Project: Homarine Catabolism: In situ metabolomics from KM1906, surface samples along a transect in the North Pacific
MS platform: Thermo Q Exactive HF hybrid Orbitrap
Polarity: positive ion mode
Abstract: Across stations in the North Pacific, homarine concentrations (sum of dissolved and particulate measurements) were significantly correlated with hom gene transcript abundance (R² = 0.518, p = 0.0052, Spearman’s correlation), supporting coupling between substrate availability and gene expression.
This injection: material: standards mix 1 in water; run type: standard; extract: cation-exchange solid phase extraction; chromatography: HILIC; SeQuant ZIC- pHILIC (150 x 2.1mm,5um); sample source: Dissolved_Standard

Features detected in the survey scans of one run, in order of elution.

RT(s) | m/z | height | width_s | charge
516 | 182.191 | 3.5e4 | 35 | -
516 | 213.160 | 3.5e4 | 15 | -
516 | 98.061 | 3.2e4 | 21 | -
516 | 142.004 | 3.2e4 | 6 | -
516 | 313.176 | 2.7e4 | 11 | -
516 | 165.091 | 2.6e4 | 11 | -
517 | 323.119 | 1.1e5 | 20 | -
517 | 528.199 | 4.6e4 | 14 | -
517 | 232.097 | 4.3e4 | 14 | -
517 | 170.118 | 4.2e4 | 65 | -
517 | 129.702 | 3.8e4 | 19 | -
517 | 142.086 | 3.2e4 | 40 | -
517 | 67.055 | 3.2e4 | 5 | -
518 | 425.125 | 9.3e4 | 17 | -
518 | 611.233 | 4.7e4 | 14 | -
518 | 193.159 | 4.6e4 | 34 | -
518 | 506.218 | 4.2e4 | 11 | -
518 | 128.107 | 4.0e4 | 23 | -
518 | 251.991 | 3.8e4 | 38 | -
518 | 269.211 | 3.5e4 | 27 | -
518 | 63.064 | 3.5e4 | 14 | -
518 | 475.298 | 3.4e4 | 15 | -
518 | 157.122 | 3.4e4 | 42 | -
519 | 82.066 | 5.6e4 | 27 | -
519 | 468.172 | 5.4e4 | 15 | -
519 | 226.053 | 5.4e4 | 69 | -
519 | 233.112 | 5.0e4 | 33 | -
519 | 227.164 | 4.6e4 | 18 | -
519 | 270.148 | 3.4e4 | 6 | -
519 | 617.240 | 2.8e4 | 10 | -
520 | 103.055 | 1.0e5 | 20 | -
520 | 333.085 | 8.9e4 | 14 | -
520 | 73.077 | 8.9e4 | 14 | -
520 | 85.078 | 6.6e4 | 15 | -
520 | 257.153 | 5.4e4 | 18 | -
520 | 368.218 | 5.2e4 | 14 | -
520 | 438.121 | 4.1e4 | 20 | -
520 | 297.279 | 4.1e4 | 31 | -
520 | 117.066 | 3.8e4 | 56 | -
520 | 633.214 | 3.8e4 | 8 | -
520 | 274.090 | 3.5e4 | 7 | -
521 | 509.147 | 5.0e4 | 14 | -
521 | 378.133 | 4.9e4 | 22 | -
521 | 292.014 | 4.5e4 | 38 | -
521 | 283.263 | 4.3e4 | 60 | -
521 | 129.103 | 4.1e4 | 17 | -
521 | 144.081 | 4.0e4 | 23 | -
521 | 143.107 | 3.7e4 | 15 | -
521 | 173.081 | 3.4e4 | 60 | -
521 | 474.180 | 3.4e4 | 11 | -
521 | 298.137 | 3.3e4 | 15 | -
521 | 106.066 | 3.3e4 | 14 | -
522 | 170.027 | 7.3e4 | 38 | -
522 | 124.040 | 3.2e4 | 38 | -
522 | 169.002 | 2.9e4 | 7 | -
522 | 153.993 | 2.7e4 | 10 | -
523 | 250.051 | 1.2e5 | 31 | -
523 | 172.116 | 1.2e5 | 131 | -
523 | 60.058 | 6.9e4 | 49 | -
523 | 152.068 | 6.0e4 | 20 | -
523 | 227.265 | 4.9e4 | 7 | -
523 | 490.155 | 4.6e4 | 10 | -
523 | 216.096 | 4.5e4 | 40 | -
523 | 423.286 | 4.1e4 | 11 | -
523 | 340.349 | 4.0e4 | 4 | -
523 | 97.992 | 3.9e4 | 28 | -
523 | 144.077 | 3.9e4 | 41 | -
523 | 196.081 | 3.7e4 | 19 | -
523 | 213.094 | 3.7e4 | 45 | -
523 | 145.105 | 3.7e4 | 14 | -
523 | 108.081 | 3.5e4 | 58 | -
523 | 176.092 | 3.5e4 | 25 | -
523 | 140.107 | 3.1e4 | 16 | -
523 | 113.035 | 2.4e4 | 18 | -
524 | 208.064 | 1.0e5 | 16 | -
524 | 141.091 | 5.1e4 | 45 | -
524 | 294.206 | 4.9e4 | 27 | -
524 | 145.979 | 4.0e4 | 40 | -
524 | 130.473 | 3.8e4 | 18 | -
524 | 98.097 | 3.7e4 | 11 | -
524 | 120.066 | 3.7e4 | 29 | -
524 | 142.098 | 3.5e4 | 4 | -
524 | 73.066 | 3.0e4 | 32 | -
524 | 190.050 | 7.4e4 | 104 | -
524 | 214.180 | 5.7e4 | 90 | -
524 | 185.154 | 4.3e4 | 47 | -
524 | 343.169 | 4.1e4 | 15 | -
524 | 153.128 | 3.9e4 | 36 | -
524 | 230.085 | 3.6e4 | 26 | -
524 | 281.248 | 3.6e4 | 45 | -
524 | 158.986 | 3.6e4 | 14 | -
524 | 181.015 | 3.2e4 | 11 | -
524 | 127.112 | 3.1e4 | 18 | -
524 | 137.096 | 3.0e4 | 25 | -
525 | 204.063 | 8.6e4 | 15 | -
525 | 112.076 | 8.4e4 | 52 | -
525 | 198.185 | 6.4e4 | 27 | -
525 | 329.280 | 5.8e4 | 28 | -
525 | 109.065 | 4.8e4 | 24 | -
525 | 269.248 | 4.5e4 | 40 | -
525 | 145.097 | 4.4e4 | 64 | -
525 | 195.138 | 4.3e4 | 18 | -
525 | 223.977 | 3.9e4 | 34 | -
525 | 115.964 | 3.6e4 | 56 | -
525 | 213.149 | 3.3e4 | 27 | -
525 | 89.060 | 3.1e4 | 5 | -
525 | 191.165 | 2.8e4 | 9 | -
525 | 280.163 | 2.8e4 | 7 | -
525 | 123.982 | 2.6e4 | 10 | -
526 | 165.091 | 3.7e4 | 15 | -
526 | 216.196 | 3.6e4 | 16 | -
526 | 89.035 | 3.3e4 | 35 | -
526 | 204.054 | 2.5e4 | 14 | -
526 | 72.045 | 2.5e4 | 14 | -
527 | 174.050 | 1.2e5 | 20 | -
527 | 158.077 | 9.1e4 | 23 | -
527 | 137.060 | 5.5e4 | 23 | -
527 | 148.047 | 4.7e4 | 20 | -
527 | 246.170 | 4.1e4 | 54 | -
527 | 341.104 | 3.9e4 | 7 | -
527 | 260.059 | 3.6e4 | 12 | -
527 | 96.056 | 3.0e4 | 7 | -
527 | 60.082 | 2.9e4 | 14 | -
528 | 233.035 | 6.2e4 | 18 | -
528 | 223.108 | 5.6e4 | 11 | -
528 | 97.065 | 5.1e4 | 47 | -
528 | 105.034 | 4.1e4 | 80 | -
528 | 169.086 | 3.9e4 | 22 | -
528 | 382.130 | 3.7e4 | 13 | -
528 | 199.103 | 3.0e4 | 19 | -
528 | 358.202 | 2.9e4 | 7 | -
528 | 126.066 | 2.8e4 | 10 | -
529 | 114.067 | 6.3e4 | 16 | -
529 | 229.073 | 3.6e4 | 54 | -
529 | 205.127 | 3.4e4 | 8 | -
529 | 144.138 | 3.3e4 | 11 | -
529 | 330.264 | 2.8e4 | 11 | -
530 | 121.065 | 1.2e5 | 20 | -
530 | 141.984 | 3.9e4 | 14 | -
530 | 160.097 | 2.9e4 | 8 | -
531 | 245.194 | 4.6e4 | 32 | -
531 | 187.144 | 4.5e4 | 29 | -
531 | 425.267 | 2.8e4 | 10 | -
532 | 210.072 | 1.2e5 | 15 | -
532 | 198.124 | 9.3e4 | 16 | -
532 | 195.122 | 5.4e4 | 33 | -
532 | 380.192 | 3.4e4 | 20 | -
532 | 680.481 | 3.0e4 | 7 | -
532 | 127.087 | 2.8e4 | 9 | -
533 | 92.058 | 5.5e4 | 23 | -
533 | 135.102 | 5.1e4 | 28 | -
533 | 239.128 | 3.6e4 | 7 | -
533 | 138.092 | 3.0e4 | 7 | -
533 | 128.107 | 4.4e4 | 8 | -
533 | 252.144 | 4.0e4 | 8 | -
533 | 234.186 | 3.9e4 | 20 | -
533 | 399.251 | 3.1e4 | 13 | -
533 | 239.149 | 3.0e4 | 6 | -
533 | 158.081 | 2.8e4 | 6 | -
533 | 170.154 | 2.5e4 | 9 | -
534 | 141.114 | 9.5e4 | 94 | -
534 | 225.185 | 3.2e4 | 17 | -
534 | 236.917 | 2.7e4 | 7 | -
535 | 248.027 | 4.7e4 | 10 | -
535 | 259.130 | 4.4e4 | 11 | -
535 | 203.139 | 4.2e4 | 11 | -
535 | 230.175 | 4.0e4 | 17 | -
535 | 272.970 | 3.8e4 | 19 | -
535 | 227.212 | 3.7e4 | 11 | -
535 | 242.187 | 3.5e4 | 9 | -
535 | 216.067 | 3.3e4 | 17 | -
535 | 101.060 | 3.3e4 | 14 | -
535 | 153.128 | 3.3e4 | 6 | -
535 | 225.073 | 3.2e4 | 17 | -
535 | 304.249 | 3.0e4 | 12 | -
535 | 160.023 | 2.6e4 | 6 | -
536 | 235.081 | 5.8e4 | 23 | -
536 | 183.102 | 4.5e4 | 12 | -
536 | 107.050 | 3.6e4 | 25 | -
536 | 267.269 | 3.6e4 | 58 | -
536 | 230.917 | 3.3e4 | 7 | -
536 | 105.070 | 3.1e4 | 5 | -
536 | 366.373 | 2.9e4 | 9 | -
536 | 151.112 | 2.8e4 | 7 | -
537 | 107.086 | 4.7e4 | 42 | -
537 | 198.149 | 3.7e4 | 11 | -
537 | 208.935 | 3.7e4 | 20 | -
537 | 400.888 | 3.3e4 | 5 | -
537 | 172.133 | 3.1e4 | 12 | -
537 | 232.053 | 2.8e4 | 6 | -
537 | 148.039 | 2.6e4 | 17 | -
538 | 180.982 | 4.9e4 | 8 | -
538 | 154.086 | 3.8e4 | 23 | -
538 | 143.107 | 3.4e4 | 5 | -
539 | 160.035 | 7.0e4 | 13 | -
539 | 340.348 | 4.0e4 | 17 | -
539 | 84.045 | 3.9e4 | 9 | -
539 | 167.143 | 2.7e4 | 7 | -
540 | 101.108 | 6.2e4 | 47 | -
540 | 115.965 | 4.6e4 | 11 | -
